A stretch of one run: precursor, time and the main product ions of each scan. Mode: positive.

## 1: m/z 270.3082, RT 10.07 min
ProductMz	85.1005	100.9882	154.0903
RA	68	100	76

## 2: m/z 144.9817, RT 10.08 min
ProductMz	121.9662	122.9665	131.9617	144.9823
RA	100	2	20	20

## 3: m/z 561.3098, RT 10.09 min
ProductMz	124.0896	153.1465	214.1114	282.2843	311.1383	457.2857	469.3150	481.4182	515.3155	516.3201	540.8805	550.8978	559.3820	559.5209
RA	20	9	10	7	7	15	10	7	16	10	7	9	100	18

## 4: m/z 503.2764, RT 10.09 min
ProductMz	85.0293	198.0940	247.1965	341.2030	368.2326	433.2739	437.2410	455.2183	457.2774	500.3996	501.3372	501.4960	501.5264	503.2801
RA	7	8	6	7	5	8	10	10	17	8	27	11	7	100

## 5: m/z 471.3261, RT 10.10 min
ProductMz	177.1133	187.1526	216.9280	230.2463	411.2704	425.2928	468.3908	469.3128	469.3696	469.7567	471.3271
RA	6	7	5	6	6	5	7	6	4	10	100

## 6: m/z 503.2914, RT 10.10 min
ProductMz	322.7543	341.1867	399.2377	445.2403	457.2789	458.2913	473.2018	501.3449
RA	36	36	36	32	81	93	53	100

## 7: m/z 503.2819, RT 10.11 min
ProductMz	249.0567	411.2706	412.2780	419.3434	442.0023	457.0111	457.2758	458.7503	459.3300	462.9312	500.3598	501.3403	501.4016	503.2831
RA	5	5	7	6	5	7	22	6	6	5	5	15	6	100

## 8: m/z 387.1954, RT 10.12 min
ProductMz	168.0796	265.1049	312.9331	318.9554	371.2246	383.6682	385.2549	385.2955	387.2009
RA	5	8	10	6	5	5	26	17	100

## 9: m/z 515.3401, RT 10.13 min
ProductMz	147.0357	212.1595	266.9603	412.2632	453.2491	470.3245	471.2480	507.3908	511.9252	512.5994	513.3430	513.3752	513.4664	513.5181
RA	33	52	48	44	48	48	37	44	42	50	40	42	42	100

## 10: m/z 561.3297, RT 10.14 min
ProductMz	133.0865	198.0753	277.0797	282.2827	357.1872	490.3138	515.3146	536.8671	558.4595	559.2998	559.3368	559.3834	559.5179	561.3265
RA	7	5	7	8	8	7	10	6	6	6	13	100	36	82

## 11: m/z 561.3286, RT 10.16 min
ProductMz	179.1147	282.2767	301.1362	310.3108	457.2510	515.3297	558.4105	558.4561	558.7697	558.8236	559.2873	559.3807	559.5034	561.3320
RA	4	8	5	4	4	14	4	5	5	6	5	59	10	100

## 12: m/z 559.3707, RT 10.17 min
ProductMz	124.0803	133.0847	149.1334	177.1100	198.0921	226.1209	311.3075	437.2357	458.2882	515.3168	556.1703	556.3759	556.4163	557.3916
RA	100	77	59	45	73	45	64	48	59	80	50	61	59	50

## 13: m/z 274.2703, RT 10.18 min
ProductMz	86.1107	232.2477	256.2616
RA	100	37	39

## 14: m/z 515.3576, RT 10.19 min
ProductMz	260.2333	411.9865	428.2877	477.3277	479.3209	513.3931	513.5160	515.3538
RA	8	5	11	6	11	9	13	100

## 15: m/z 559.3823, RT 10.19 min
ProductMz	87.0437	115.0769	251.1832	283.2527	457.2777	485.3465	513.3896	515.3137	543.4100	554.3441	556.3596	557.3538	557.4114	559.3856
RA	6	8	7	7	13	5	6	26	8	5	5	5	11	100

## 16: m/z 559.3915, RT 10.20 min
ProductMz	89.0647	226.9447	231.1650	283.2704	295.2646	306.3157	311.3029	424.9579	457.2787	483.3999	515.3243	556.3675	557.4094	559.3854
RA	8	9	6	4	5	5	9	6	13	5	17	10	5	100

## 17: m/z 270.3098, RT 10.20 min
ProductMz	166.0944	194.1175
RA	100	91

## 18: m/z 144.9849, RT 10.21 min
ProductMz	103.9569	108.8655	121.9666	131.9624	133.9598	144.9826
RA	3	3	100	17	3	45

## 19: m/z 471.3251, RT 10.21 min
ProductMz	147.1000	423.3350	468.3248	469.3304	471.3299
RA	11	8	7	6	100

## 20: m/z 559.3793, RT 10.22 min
ProductMz	87.0392	172.1394	175.1395	203.1296	370.9448	435.2788	514.9966	515.2856	515.3163	542.5172	556.3734	557.3700	557.5188	559.3759
RA	15	12	10	9	9	11	8	10	10	9	11	33	10	100

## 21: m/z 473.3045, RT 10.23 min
ProductMz	98.9846	471.2292	471.3363	473.3056
RA	8	18	100	39

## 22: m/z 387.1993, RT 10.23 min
ProductMz	87.0422	209.1857	283.1521	283.2449	341.1998	351.1403	385.2492	387.1999
RA	12	6	8	7	40	5	19	100

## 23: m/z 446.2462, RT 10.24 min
ProductMz	219.1456	287.1101	400.2335	443.3186	444.2947	446.2474
RA	15	23	20	26	27	100

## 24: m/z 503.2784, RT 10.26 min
ProductMz	321.9579	365.1288	400.1822	435.2369	435.5013	436.4106	437.1840	437.2350	444.3445	457.2757	458.2769	501.3474	503.2803
RA	6	5	6	5	9	6	9	7	7	26	7	9	100

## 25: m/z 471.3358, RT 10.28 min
ProductMz	117.9600	155.0698	239.1382	267.1974	308.8046	402.0111	425.3014	426.2794	469.2240
RA	94	49	100	97	82	67	67	70	64

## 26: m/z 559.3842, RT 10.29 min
ProductMz	87.0439	217.0228	399.2459	457.2848	467.2181	469.3135	474.9977	491.1692	515.3171	516.3334	557.1067	557.3772	557.4551	559.3832
RA	8	7	9	6	7	14	6	6	11	6	7	8	6	100

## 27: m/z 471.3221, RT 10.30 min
ProductMz	165.9868	409.1963	448.9454	469.3218
RA	62	100	56	62

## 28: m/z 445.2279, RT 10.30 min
ProductMz	139.0791	238.9521	377.2358	399.2593	442.7305	443.0101	443.3051	443.4360
RA	36	20	19	31	19	22	100	15

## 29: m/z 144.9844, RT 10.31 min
ProductMz	103.9544	116.1120	121.8396	121.9661	122.9682	126.9643	131.9630	144.9811
RA	3	3	4	100	3	3	12	16

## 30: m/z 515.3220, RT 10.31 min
ProductMz	225.0310	283.2607	314.1923	339.9025	423.2059	467.3602	469.3207	469.3672	512.9809	513.3990
RA	97	47	85	53	56	100	50	85	47	68

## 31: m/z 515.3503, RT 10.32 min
ProductMz	133.0889	184.8842	198.7783	347.0150	457.3379	469.3249	506.1205	512.5035	513.3413	513.3963	513.8016	515.3430
RA	10	8	11	8	5	10	6	38	8	8	5	100

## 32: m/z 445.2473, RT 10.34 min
ProductMz	252.0705	253.1398	283.2028	359.0311	376.3242	399.2242	401.2660	443.2941	443.3300	445.2425
RA	6	4	13	4	8	18	6	25	13	100

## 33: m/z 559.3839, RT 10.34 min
ProductMz	98.9830	161.0819	245.9984	291.2038	411.2963	457.2790	469.3053	510.0292	515.3215	517.3282	556.2901	556.3622	556.5273	559.3812
RA	7	6	7	8	9	9	10	10	14	8	7	21	6	100

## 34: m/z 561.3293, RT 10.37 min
ProductMz	124.0898	204.2462	282.2836	283.1497	348.9803	464.3503	513.3779	515.3193	516.3233	516.3489	558.9698	559.3848	559.5141	561.3305
RA	4	4	8	4	4	4	4	10	4	5	4	97	43	100

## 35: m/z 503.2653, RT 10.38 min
ProductMz	142.8940	145.1040	174.0144	174.9509	184.8928	370.2577	399.2408	437.1440	443.3191	457.2802	485.3063	501.1955	501.3464	501.4847
RA	18	23	22	23	23	17	27	18	28	49	22	30	100	19

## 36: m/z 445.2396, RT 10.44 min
ProductMz	87.0440	299.1600	377.2324	387.1919	399.2260	401.2263	443.2986	445.2436
RA	7	7	5	9	11	7	31	100

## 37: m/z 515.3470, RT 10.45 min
ProductMz	252.1216	256.2679	499.2174	512.3629	513.3541	513.4788	515.3530
RA	8	7	7	6	6	5	100

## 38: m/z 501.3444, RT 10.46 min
ProductMz	87.0431	283.1508	319.3162	336.9567	416.2386	430.0906	443.2908	453.3147	457.2764	457.3504	459.9930	499.2973	499.3684
RA	16	18	25	13	18	19	20	22	100	29	14	15	67

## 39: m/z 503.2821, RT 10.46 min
ProductMz	95.0817	131.0838	158.9657	168.0777	241.0161	399.2374	438.2930	457.2674	458.2608	480.0111	501.1555	501.2946	501.3352	503.2813
RA	7	6	6	8	7	9	7	20	7	8	9	14	12	100

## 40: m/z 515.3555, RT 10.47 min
ProductMz	212.0130	282.2790	283.1682	283.2686	344.9897	471.2137	485.0007	512.5030	513.3180	513.3787	515.3543
RA	7	4	5	7	5	7	5	4	4	8	100

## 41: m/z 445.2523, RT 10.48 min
ProductMz	197.0529	206.1072	243.0535	259.0042	301.0810	353.2173	372.2436	399.2345	401.2242	443.2880
RA	18	27	20	16	28	15	15	23	19	100

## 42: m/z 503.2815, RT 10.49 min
ProductMz	80.9516	133.0866	185.1195	231.9593	345.1857	371.2486	386.1049	400.2383	437.1882	457.2643	458.3035	486.3869	501.3120	503.2836
RA	4	4	4	7	5	4	4	4	9	6	7	5	13	100

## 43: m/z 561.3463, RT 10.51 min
ProductMz	457.2739	515.3216	559.3837	559.5186
RA	3	3	17	100

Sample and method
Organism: Homo sapiens
MS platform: maXis impact HD
This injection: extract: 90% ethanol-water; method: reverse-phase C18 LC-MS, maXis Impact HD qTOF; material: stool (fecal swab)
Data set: American Gut Phase 1 - Metabolomics
Tags: human, stool, fecal, metabolome
